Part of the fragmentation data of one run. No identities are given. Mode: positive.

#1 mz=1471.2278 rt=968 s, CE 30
peak,m/z,rel. int.
1,184.072,100
2,615.579,27
3,162.136,21
4,203.904,21
5,258.128,16
6,309.051,16
7,217.196,15

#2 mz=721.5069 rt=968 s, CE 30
peak,m/z,rel. int.
1,579.570,100
2,580.568,66
3,85.101,45
4,86.105,30
5,578.557,23
6,449.525,19

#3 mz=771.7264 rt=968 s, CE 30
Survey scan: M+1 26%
peak,m/z,rel. int.
1,184.073,100
2,631.565,9
3,251.256,5
4,250.252,4

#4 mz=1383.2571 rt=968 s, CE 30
peak,m/z,rel. int.
1,608.196,100
2,737.364,85

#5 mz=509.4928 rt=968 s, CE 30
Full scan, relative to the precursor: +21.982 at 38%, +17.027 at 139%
peak,m/z,rel. int.
1,138.944,100
2,113.479,95
3,82.052,95

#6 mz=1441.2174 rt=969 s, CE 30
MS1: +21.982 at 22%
peak,m/z,rel. int.
1,184.073,100
2,1122.555,67
3,1436.546,64
4,227.835,51
5,457.439,49
6,552.466,47
7,649.234,45

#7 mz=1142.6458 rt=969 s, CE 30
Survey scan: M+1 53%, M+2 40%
peak,m/z,rel. int.
1,119.085,100
2,399.894,12
3,134.918,11
4,327.898,10
5,121.110,10

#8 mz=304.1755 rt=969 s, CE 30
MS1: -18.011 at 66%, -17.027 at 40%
peak,m/z,rel. int.
1,135.539,100
2,54.378,91
3,52.493,87
4,53.499,84

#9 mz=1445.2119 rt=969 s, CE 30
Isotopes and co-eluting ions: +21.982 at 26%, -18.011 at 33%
peak,m/z,rel. int.
1,184.073,100
2,442.423,60
3,414.127,57
4,713.655,55
5,266.266,53
6,745.835,52

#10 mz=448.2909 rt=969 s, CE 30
peak,m/z,rel. int.
1,88.112,100
2,142.702,33
3,98.771,32
4,325.763,30
5,133.720,29
6,54.670,29
7,140.624,28

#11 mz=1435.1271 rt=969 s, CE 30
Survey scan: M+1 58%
peak,m/z,rel. int.
1,577.551,100
2,578.560,32
3,325.275,28
4,326.279,17
5,184.076,12
6,752.529,9

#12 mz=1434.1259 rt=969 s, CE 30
peak,m/z,rel. int.
1,577.556,100
2,325.274,94
3,326.279,38
4,392.292,22
5,578.553,10
6,575.551,8
7,1372.145,8
8,389.288,7

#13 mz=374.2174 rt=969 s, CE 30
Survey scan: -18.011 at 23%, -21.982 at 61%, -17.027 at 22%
peak,m/z,rel. int.
1,88.112,100
2,59.060,84
3,191.829,77
4,100.881,77
5,194.142,69

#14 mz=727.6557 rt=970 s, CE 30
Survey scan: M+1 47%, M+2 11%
peak,m/z,rel. int.
1,648.422,100
2,389.953,93
3,86.613,93
4,562.623,90
5,88.288,85
6,160.491,82

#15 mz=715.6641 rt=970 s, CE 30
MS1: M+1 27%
peak,m/z,rel. int.
1,325.273,100
2,392.292,19
3,294.316,6
4,95.085,5
5,135.117,5
6,121.101,4
7,81.070,4
8,83.085,4
9,97.101,4
10,307.299,4

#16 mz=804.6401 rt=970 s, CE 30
peak,m/z,rel. int.
1,184.073,100
2,185.076,12

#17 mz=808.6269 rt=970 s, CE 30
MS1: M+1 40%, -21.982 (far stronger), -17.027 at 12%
peak,m/z,rel. int.
1,808.626,100
2,184.073,9
3,757.042,1
4,194.193,1
5,773.877,1
6,470.306,1
7,185.076,1

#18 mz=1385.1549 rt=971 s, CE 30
peak,m/z,rel. int.
1,325.275,100
2,765.327,53
3,306.303,41
4,162.229,41
5,173.729,39
6,165.258,38

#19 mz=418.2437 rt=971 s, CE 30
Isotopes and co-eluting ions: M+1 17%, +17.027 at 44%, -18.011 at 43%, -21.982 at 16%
peak,m/z,rel. int.
1,265.670,100
2,68.961,81
3,321.286,76

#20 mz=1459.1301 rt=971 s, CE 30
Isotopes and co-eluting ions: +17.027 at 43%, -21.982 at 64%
peak,m/z,rel. int.
1,577.555,100
2,339.290,80
3,325.274,74
4,351.288,59
5,404.927,41
6,616.473,38
7,354.327,37
8,548.016,35
9,260.196,30

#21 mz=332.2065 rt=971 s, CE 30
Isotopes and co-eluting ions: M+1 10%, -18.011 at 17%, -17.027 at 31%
peak,m/z,rel. int.
1,194.447,100
2,102.071,93
3,69.664,86

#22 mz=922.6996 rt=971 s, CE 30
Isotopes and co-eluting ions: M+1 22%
peak,m/z,rel. int.
1,184.073,100
2,373.001,22
3,145.819,19
4,512.287,17

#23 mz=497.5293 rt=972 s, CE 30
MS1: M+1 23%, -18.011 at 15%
peak,m/z,rel. int.
1,89.060,100
2,332.656,99
3,123.419,88
4,92.504,88
5,63.011,88
6,190.692,86
7,80.555,85

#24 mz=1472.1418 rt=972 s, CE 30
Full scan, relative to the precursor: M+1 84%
peak,m/z,rel. int.
1,615.572,100
2,325.274,37
3,332.302,13
4,242.168,12
5,324.820,11

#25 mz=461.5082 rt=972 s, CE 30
peak,m/z,rel. int.
1,59.060,100
2,88.112,67
3,162.893,44
4,102.128,40
5,86.921,38

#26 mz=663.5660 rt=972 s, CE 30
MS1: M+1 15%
peak,m/z,rel. int.
1,495.266,100
2,551.328,56
3,439.202,25
4,607.393,23
5,342.309,14
6,343.310,13
7,496.269,13
8,552.333,9
9,341.304,7
10,344.316,5

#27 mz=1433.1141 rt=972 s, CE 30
peak,m/z,rel. int.
1,325.274,100
2,184.074,19
3,392.294,19
4,642.608,18

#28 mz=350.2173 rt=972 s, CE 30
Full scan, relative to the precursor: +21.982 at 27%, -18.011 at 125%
peak,m/z,rel. int.
1,73.573,100
2,73.328,97
3,80.088,88
4,222.698,84
5,90.440,81

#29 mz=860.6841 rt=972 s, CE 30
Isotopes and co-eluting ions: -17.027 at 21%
peak,m/z,rel. int.
1,184.073,100
2,632.572,13
3,91.322,10
4,156.311,10
5,135.777,10

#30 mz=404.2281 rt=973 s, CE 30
peak,m/z,rel. int.
1,88.112,100
2,87.927,38
3,346.338,38
4,59.902,35
5,297.166,35
6,116.098,34

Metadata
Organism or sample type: Caenorhabditis elegans
Mass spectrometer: Thermo Orbitrap ID-X Tribrid
Sample: genotype: wild type; medium: NGM plates with OP50, 51 mM NaCl; time: day 1 adult; material: whole worms (day 1 adults); method: positive mode lipidomics, C18; chromatography: Reversed phase; Thermo Accucore Vanquish C18+ UHPLC (100 x 2.1mm, 1.5um)
Title: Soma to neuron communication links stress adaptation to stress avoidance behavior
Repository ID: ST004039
